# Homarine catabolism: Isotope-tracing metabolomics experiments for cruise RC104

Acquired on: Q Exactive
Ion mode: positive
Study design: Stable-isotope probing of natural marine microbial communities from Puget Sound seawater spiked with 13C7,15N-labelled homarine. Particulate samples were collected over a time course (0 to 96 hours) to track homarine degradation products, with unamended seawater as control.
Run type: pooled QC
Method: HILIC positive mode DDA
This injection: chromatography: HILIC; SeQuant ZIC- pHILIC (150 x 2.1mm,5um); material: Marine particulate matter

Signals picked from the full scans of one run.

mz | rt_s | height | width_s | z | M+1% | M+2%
163.5244 | 697 | 1.3e4 | 70 | - | - | -
148.0038 | 697 | 9.4e3 | 11 | - | - | -
84.0118 | 698 | 6.3e4 | 126 | - | - | -
437.9963 | 698 | 4.6e4 | 67 | 1 | 40 | 50
202.1072 | 698 | 3.8e4 | 21 | - | - | -
164.0533 | 698 | 2.4e4 | 26 | - | - | -
140.0148 | 698 | 1.9e4 | 32 | - | - | -
543.9406 | 698 | 1.7e4 | 57 | - | - | -
134.0811 | 698 | 1.4e4 | 21 | - | - | -
115.9642 | 698 | 9.3e3 | 7 | - | - | -
282.1180 | 699 | 6.6e4 | 18 | 1 | 15 | -
275.0709 | 699 | 3.7e4 | 18 | - | - | -
207.0726 | 699 | 3.6e4 | 137 | - | - | -
138.0274 | 699 | 3.2e4 | 126 | - | - | -
95.0475 | 699 | 2.4e4 | 138 | - | - | -
542.9397 | 699 | 1.9e4 | 181 | - | - | -
162.9843 | 699 | 1.5e4 | 77 | - | - | -
280.9985 | 699 | 1.5e4 | 50 | - | - | -
215.1454 | 699 | 1.4e4 | 15 | - | - | -
649.8812 | 699 | 1.3e4 | 22 | - | - | -
499.9510 | 699 | 1.2e4 | 47 | - | - | -
648.8840 | 699 | 1.1e4 | 53 | - | - | -
232.0418 | 699 | 1.1e4 | 8 | - | - | -
117.1024 | 699 | 9.3e3 | 8 | - | - | -
314.0003 | 701 | 7.0e4 | 182 | - | - | -
73.5323 | 701 | 5.6e4 | 129 | - | - | -
179.0538 | 701 | 2.2e4 | 38 | - | - | -
343.2950 | 701 | 1.3e4 | 54 | - | - | -
104.0372 | 701 | 1.3e4 | 85 | - | - | -
275.1233 | 701 | 1.2e4 | 11 | - | - | -
97.0400 | 701 | 1.2e4 | 130 | - | - | -
140.0470 | 701 | 1.0e4 | 10 | - | - | -
354.9772 | 701 | 9.1e3 | 20 | - | - | -
497.9181 | 701 | 8.3e3 | 11 | - | - | -
241.0187 | 702 | 6.1e4 | 182 | - | - | -
227.0180 | 702 | 5.1e4 | 184 | - | - | -
204.1229 | 702 | 4.7e4 | 17 | - | - | -
396.9697 | 702 | 4.4e4 | 184 | 1 | 41 | -
215.0889 | 702 | 2.3e4 | 11 | - | - | -
106.0378 | 702 | 1.4e4 | 38 | - | - | -
177.0545 | 702 | 1.4e4 | 31 | - | - | -
81.5211 | 702 | 1.1e4 | 15 | - | - | -
454.9602 | 702 | 1.1e4 | 43 | - | - | -
110.0272 | 702 | 1.1e4 | 11 | - | - | -
358.2007 | 702 | 8.2e3 | 15 | - | - | -
426.9475 | 702 | 8.0e3 | 15 | - | - | -
140.0667 | 704 | 3.5e4 | 65 | - | - | -
271.0078 | 704 | 3.1e4 | 57 | - | - | -
308.9900 | 704 | 1.2e4 | 41 | - | - | -
130.1339 | 704 | 1.0e4 | 44 | - | - | -
312.0159 | 704 | 7.9e3 | 14 | - | - | -
184.1807 | 704 | 7.8e3 | 28 | - | - | -
84.0578 | 705 | 2.4e4 | 18 | - | - | -
142.0480 | 705 | 1.6e4 | 18 | - | - | -
123.0149 | 705 | 1.3e4 | 50 | - | - | -
222.0239 | 705 | 1.3e4 | 51 | - | - | -
182.0278 | 705 | 1.1e4 | 16 | - | - | -
353.9806 | 705 | 1.0e4 | 26 | - | - | -
334.1263 | 705 | 1.0e4 | 12 | - | - | -
138.0548 | 706 | 1.4e4 | 19 | - | - | -
143.0814 | 706 | 1.2e4 | 15 | - | - | -
274.2737 | 706 | 1.2e4 | 47 | - | - | -
498.9145 | 706 | 1.1e4 | 52 | - | - | -
112.0997 | 706 | 1.1e4 | 32 | - | - | -
222.0572 | 706 | 9.9e3 | 63 | - | - | -
350.0164 | 706 | 9.4e3 | 32 | - | - | -
161.0918 | 706 | 8.1e3 | 12 | - | - | -
102.1280 | 708 | 5.7e4 | 583 | - | - | -
153.0900 | 708 | 3.8e4 | 22 | - | - | -
210.0722 | 708 | 2.3e4 | 16 | - | - | -
224.0364 | 708 | 2.0e4 | 97 | - | - | -
158.9860 | 708 | 1.9e4 | 51 | - | - | -
152.0931 | 708 | 1.7e4 | 22 | - | - | -
172.1159 | 708 | 1.5e4 | 18 | - | - | -
243.0162 | 708 | 1.2e4 | 36 | - | - | -
228.2320 | 708 | 1.1e4 | 37 | - | - | -
123.0490 | 709 | 5.1e4 | 65 | - | - | -
101.0713 | 709 | 2.8e4 | 30 | - | - | -
171.0763 | 709 | 2.3e4 | 18 | - | - | -
173.0920 | 709 | 2.1e4 | 15 | - | - | -
135.0666 | 709 | 1.7e4 | 18 | - | - | -
148.0733 | 710 | 3.1e4 | 18 | - | - | -
136.0636 | 710 | 1.2e4 | 15 | - | - | -
226.0239 | 710 | 7.9e3 | 11 | - | - | -
164.0802 | 712 | 2.5e4 | 23 | - | - | -
502.9143 | 712 | 1.8e4 | 22 | - | - | -
68.0501 | 712 | 1.7e4 | 163 | - | - | -
315.0032 | 712 | 1.3e4 | 70 | - | - | -
131.0469 | 712 | 1.1e4 | 12 | - | - | -
500.9477 | 712 | 1.0e4 | 32 | - | - | -
175.1228 | 712 | 9.3e3 | 21 | - | - | -
142.1225 | 712 | 8.1e3 | 15 | - | - | -
185.0332 | 712 | 7.9e3 | 8 | - | - | -
201.0388 | 713 | 4.4e4 | 184 | - | - | -
163.0327 | 713 | 3.6e4 | 184 | - | - | -
260.1505 | 713 | 3.3e4 | 22 | - | - | -
215.0882 | 713 | 1.7e4 | 15 | - | - | -
83.5364 | 713 | 1.7e4 | 37 | - | - | -
254.9986 | 713 | 1.4e4 | 55 | - | - | -
123.0654 | 713 | 1.4e4 | 79 | - | - | -
